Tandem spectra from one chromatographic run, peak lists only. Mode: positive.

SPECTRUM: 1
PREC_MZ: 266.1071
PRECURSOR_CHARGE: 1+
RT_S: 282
m/z       Height
-------------------
266.1068  6293
248.1648  115
248.1283  337
248.0963  1616
234.1121  159
234.0763  347
231.0701  716
220.1330  152
206.1169  142
206.0804  224
205.0544  126
194.0499  239
182.0497  9999
179.1181  114
166.0863  108
165.0231  190
162.0915  186
134.0460  262

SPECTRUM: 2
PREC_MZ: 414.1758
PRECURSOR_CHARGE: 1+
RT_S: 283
m/z       Height
-------------------
397.1482  4433
379.1772  2883
379.1389  9999
365.1240  2370
361.1658  3801
361.1277  5351
351.1442  4851
347.1127  2232
343.1543  2093
333.1698  2317
333.1333  5473
319.1177  3037
315.1226  3064
305.1377  2141
301.1068  2822
291.1225  2173
287.1279  3078
273.1122  2573

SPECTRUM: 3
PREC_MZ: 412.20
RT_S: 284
m/z       Height
-------------------
412.2024  3391
395.1710  5615
395.1332  5800
394.1459  2678
380.1301  2893
377.1605  9999
377.1221  8305
359.1495  7787
359.1113  3269
349.1653  3286
349.1284  5649
331.1540  5571
331.1173  4821
317.1386  3120
313.1437  4043
299.1277  3174
285.1124  3164
271.1325  3012

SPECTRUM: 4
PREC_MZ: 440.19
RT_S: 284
m/z       Height
-------------------
423.1721  6811
422.1894  3027
405.1574  9999
405.1158  3613
387.1443  7382
377.1642  3291
377.1166  2411
373.1302  2571
369.1336  3469
359.1495  6259
359.1122  2697
345.1341  4162
341.1392  4853
327.1229  3156
313.1435  3720
299.1280  3112
285.1125  2519
271.1326  2636

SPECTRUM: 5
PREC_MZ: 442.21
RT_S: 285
m/z       Height
-------------------
425.1353  5932
407.1718  6962
407.1328  9999
389.1603  6772
389.1217  5668
379.1359  6122
371.1492  3613
361.1656  4304
361.1279  7133
347.1126  3962
343.1545  4941
343.1169  4472
333.1332  3811
329.1384  3823
315.1225  4492
301.1432  3427
301.1070  3840
287.1277  3215

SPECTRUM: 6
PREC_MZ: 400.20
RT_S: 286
m/z       Height
-------------------
400.2045  3542
383.1707  4863
383.1329  6142
365.1602  9999
365.1227  9882
347.1494  7646
347.1121  5663
337.1646  3208
337.1281  7089
329.1383  3813
319.1908  4006
319.1541  5180
319.1174  6723
305.1018  3933
301.1434  5361
287.1278  3254
273.1122  3776
215.1070  3288

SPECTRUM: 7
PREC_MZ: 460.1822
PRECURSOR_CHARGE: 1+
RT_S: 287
m/z       Height
-------------------
425.1401  8866
407.1723  4201
407.1276  8471
397.1500  5537
393.1118  4245
389.1637  4184
379.1395  7543
365.1231  9999
361.1281  5502
347.1475  3764
347.1124  5014
333.1336  4946
329.1388  3803
329.1012  3696
319.1171  4648
305.1020  3979
301.1066  4545
273.1122  3469

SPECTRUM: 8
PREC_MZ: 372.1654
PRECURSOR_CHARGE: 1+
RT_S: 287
m/z       Height
-------------------
355.1387  6240
337.1648  4067
337.1280  9999
323.1127  2747
319.1541  4025
319.1172  5367
309.1329  5107
305.1016  2375
295.1178  2144
291.1586  2246
291.1227  5266
277.1073  3463
273.1121  2565
263.1281  2089
259.0964  2461
249.1121  2198
245.1180  2535
231.1020  2448

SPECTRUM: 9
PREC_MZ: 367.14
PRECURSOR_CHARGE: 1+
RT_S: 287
m/z       Height
-------------------
367.1430  9867
349.1685  5151
349.1297  5610
335.1602  9999
335.1215  5229
331.1551  4665
331.1178  4348
321.1349  4401
303.1255  6967
275.1306  4182
257.1164  5380
243.1009  4816
229.1224  5380
215.1071  4377
201.0914  4333
196.0971  5082
173.0959  4316
164.0706  7460

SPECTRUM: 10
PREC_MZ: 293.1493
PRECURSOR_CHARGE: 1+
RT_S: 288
m/z       Height
-------------------
293.1477  2040
275.1371  1056
261.1231  449
251.1391  1369
248.1283  366
247.1452  1540
234.1125  1867
233.1291  3274
229.1216  332
205.1340  2580
188.1071  9999
187.1239  1293
172.0605  941
130.0499  6054
126.0551  486
122.0965  6616
105.0699  7416
84.0445   2037

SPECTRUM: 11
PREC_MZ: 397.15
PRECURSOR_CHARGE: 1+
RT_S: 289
m/z       Height
-------------------
379.1365  9999
365.1266  5938
361.1254  8184
351.1447  5542
333.1342  9353
319.1186  8261
315.1226  9122
301.1072  7765
287.1279  8015
273.1127  7095
259.0963  6130
255.1020  5976
245.1173  6969
241.1231  5915
227.1076  7526
215.1068  5696
199.1119  5711
189.0907  5480

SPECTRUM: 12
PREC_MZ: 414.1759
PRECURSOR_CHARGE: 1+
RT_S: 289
m/z       Height
-------------------
397.1480  5429
379.1772  3203
379.1390  9999
365.1242  2379
361.1660  2925
361.1283  5585
351.1444  4553
347.1130  2541
337.1291  2302
333.1336  5507
319.1180  3586
315.1594  2044
315.1225  3425
301.1074  2788
291.1227  2013
287.1279  2824
273.1126  2408
227.1069  2068

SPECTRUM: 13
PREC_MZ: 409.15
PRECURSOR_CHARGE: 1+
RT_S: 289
m/z       Height
-------------------
409.1494  9999
391.1878  2632
391.1359  5771
377.1273  3398
373.1702  2895
373.1244  3340
363.1453  2658
349.1325  2529
345.1346  4096
331.1187  3806
327.1255  2834
317.1395  2690
299.1274  3261
285.1123  2868
243.1015  2810
215.1067  2868
211.1125  2910
173.0960  2785

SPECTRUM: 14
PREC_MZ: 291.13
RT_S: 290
m/z       Height
-------------------
291.1317  2020
274.1071  684
273.1245  861
243.0435  2934
188.0198  517
173.0926  619
156.0656  9999
155.0815  1319
142.0499  463
140.0165  1081
136.0758  2341
130.0499  2381
128.0707  635
112.0393  731
96.0444   3530
95.0605   620
91.0543   1422
84.0445   489

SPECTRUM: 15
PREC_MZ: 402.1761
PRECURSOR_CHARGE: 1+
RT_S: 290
m/z       Height
-------------------
385.1492  3967
367.1388  9999
353.1227  3974
349.1648  3376
349.1280  6908
339.1440  5366
335.1124  4001
331.1170  2656
325.1276  2622
321.1332  6767
317.1015  2485
307.1171  5239
303.1223  4084
289.1069  4052
275.1274  2917
261.1125  3303
243.1017  2768
233.1168  2527

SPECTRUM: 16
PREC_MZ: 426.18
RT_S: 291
m/z       Height
-------------------
409.1471  6879
394.1471  2289
391.1770  2881
391.1387  9999
377.1216  2610
373.1660  4091
373.1275  4924
363.1447  4228
349.1295  2524
345.1707  2462
345.1337  6118
331.1182  2715
327.1224  2815
317.1389  2715
313.1431  2348
313.1066  2751
299.1276  2683
285.1121  2724

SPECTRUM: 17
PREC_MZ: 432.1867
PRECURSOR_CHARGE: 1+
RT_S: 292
m/z       Height
-------------------
397.1497  9777
379.1387  9999
369.1547  5948
365.1230  7380
361.1278  4400
351.1440  8365
347.1127  6136
337.1279  7651
333.1330  7245
319.1177  7512
305.1385  4306
305.1017  4679
301.1068  5816
291.1229  4876
277.1070  4860
273.1124  5833
259.0962  4638
245.1170  4330

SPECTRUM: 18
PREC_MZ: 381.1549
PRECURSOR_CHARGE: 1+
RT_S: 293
m/z       Height
-------------------
381.1568  9999
363.1436  8295
349.1381  7514
345.1336  5507
335.1501  4011
331.1223  3137
321.1368  3169
317.1391  6845
303.1239  4919
299.1276  4565
289.1437  3820
285.1124  4074
275.1281  3159
271.1331  3908
257.1172  5351
229.1219  4106
215.1067  4030
211.1121  3186

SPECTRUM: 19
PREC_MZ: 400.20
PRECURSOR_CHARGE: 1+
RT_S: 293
m/z       Height
-------------------
400.2057  4611
383.1708  4294
383.1333  6313
365.1600  9999
365.1229  9945
347.1494  9003
347.1116  4768
337.1649  4519
337.1279  6347
329.1384  3730
319.1540  7045
319.1170  5893
305.1386  3591
305.1017  4255
301.1431  5336
291.1227  3794
287.1274  4287
273.1486  3457

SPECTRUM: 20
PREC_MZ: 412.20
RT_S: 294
m/z       Height
-------------------
412.2000  3701
395.1715  5751
395.1331  6557
394.1469  2759
377.1606  9999
377.1220  7172
359.1494  6381
359.1113  3027
349.1655  2785
349.1281  4919
341.1382  2759
331.1540  6493
331.1170  4641
317.1390  2634
313.1431  3982
299.1275  2895
271.1329  2766
257.1171  2546

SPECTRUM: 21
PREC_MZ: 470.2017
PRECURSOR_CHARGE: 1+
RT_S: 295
m/z       Height
-------------------
453.1866  4392
447.3458  3154
435.1707  9999
435.1196  2988
417.1538  7763
407.1782  3786
403.1395  3615
399.1400  3833
389.1613  6625
389.1167  3081
375.1468  3574
371.1486  4572
361.1278  3000
357.1336  4284
343.1539  3379
329.1388  3747
315.1231  3073
311.1272  3423

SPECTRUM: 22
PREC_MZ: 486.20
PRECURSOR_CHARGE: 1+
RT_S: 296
m/z       Height
-------------------
451.1581  9999
447.3476  3974
433.1448  7738
423.1695  4399
419.1294  4543
415.1848  3608
405.1553  7743
401.1175  3840
391.1387  6572
387.1447  5414
373.1289  5732
359.1505  4179
345.1340  4514
327.1223  4606
299.1273  4914
285.1119  3606
227.1070  3603
83.0491   3308

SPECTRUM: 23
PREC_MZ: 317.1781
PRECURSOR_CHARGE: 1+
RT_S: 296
m/z       Height
-------------------
317.1806  9999
299.1651  959
299.1297  904
285.1232  850
271.1341  571
229.1210  549
211.1130  555
183.1168  552
173.1325  665
157.1012  589
145.1014  635
135.0804  768
123.1165  556
119.0855  553
107.0855  1016
95.0855   934
93.0699   912
81.0700   1059

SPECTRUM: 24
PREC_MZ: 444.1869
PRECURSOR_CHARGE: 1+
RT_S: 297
m/z       Height
-------------------
427.1594  3418
409.1481  9999
395.1314  3337
391.1359  7778
381.1566  4480
377.1233  3613
373.1252  2883
363.1436  7260
359.1122  2954
349.1279  5644
345.1333  4619
331.1172  5122
317.1383  3139
313.1064  2910
303.1220  4296
289.1064  2749
285.1123  3584
257.1170  2622

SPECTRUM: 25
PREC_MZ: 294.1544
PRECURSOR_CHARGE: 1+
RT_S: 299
m/z       Height
-------------------
277.1284  263
276.2315  371
276.1595  146
276.1235  369
262.1074  142
259.1171  574
258.1116  150
248.1278  112
241.1066  161
234.1125  120
191.0914  2876
173.0809  3657
155.0703  3647
150.0911  116
131.0704  126
105.0546  4074
87.0441   9999

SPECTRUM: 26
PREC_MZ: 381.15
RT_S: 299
m/z       Height
-------------------
381.1556  9999
363.1470  6357
349.1374  3906
345.1337  5170
335.1498  3806
317.1394  5380
303.1243  3645
299.1277  3850
285.1127  2832
275.1285  2783
271.1334  3847
257.1171  3745
243.1379  2922
243.1007  2885
229.1222  3523
215.1069  3586
187.1118  2727
173.0966  3059

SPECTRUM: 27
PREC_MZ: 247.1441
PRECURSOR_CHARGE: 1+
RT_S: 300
m/z       Height
-------------------
247.1444  6874
230.1177  3108
229.1351  356
218.1058  300
215.1183  500
212.1070  921
204.1383  291
202.1226  9999
200.0941  405
188.1072  267
187.1115  271
184.1124  285
176.1071  363
174.1277  1048
174.0914  1402
173.0835  256
159.1168  302
148.1118  298

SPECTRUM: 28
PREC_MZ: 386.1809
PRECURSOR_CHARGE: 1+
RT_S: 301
m/z       Height
-------------------
369.1552  4975
351.1445  9999
351.1075  1883
337.1294  2441
333.1702  2250
333.1337  5854
323.1495  3557
323.1125  1990
319.1188  1992
309.1335  1948
305.1387  6035
294.1121  4697
291.1232  2964
287.1281  3029
273.1125  2822
263.1277  1787
259.1335  2170
245.1173  2522

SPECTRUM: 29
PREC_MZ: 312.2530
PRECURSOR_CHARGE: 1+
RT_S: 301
m/z       Height
-------------------
312.2526  2333
295.1534  166
295.1174  199
294.2425  4807
294.1348  212
277.1434  140
277.1073  137
276.2321  5185
249.1123  123
186.1490  9999
168.1384  1885
151.1118  150
150.1278  187
142.1227  351
138.1278  404
126.0915  122
109.1012  235
98.0965   164

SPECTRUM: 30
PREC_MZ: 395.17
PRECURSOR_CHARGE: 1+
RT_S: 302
m/z       Height
-------------------
395.1727  9999
377.1637  8336
377.1236  3749
363.1555  5171
359.1491  6745
341.1382  3841
331.1551  6930
331.1186  4161
317.1393  5059
313.1429  6432
299.1285  4891
285.1126  4072
271.1331  5379
257.1167  4924
239.1070  3769
229.1222  4504
215.1067  4594
211.1121  3940

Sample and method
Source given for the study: environmental samples
Acquired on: Q Exactive
Extract: solid-phase extraction (PPL)
Material: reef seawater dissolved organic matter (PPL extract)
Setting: coral reef, Moorea
Data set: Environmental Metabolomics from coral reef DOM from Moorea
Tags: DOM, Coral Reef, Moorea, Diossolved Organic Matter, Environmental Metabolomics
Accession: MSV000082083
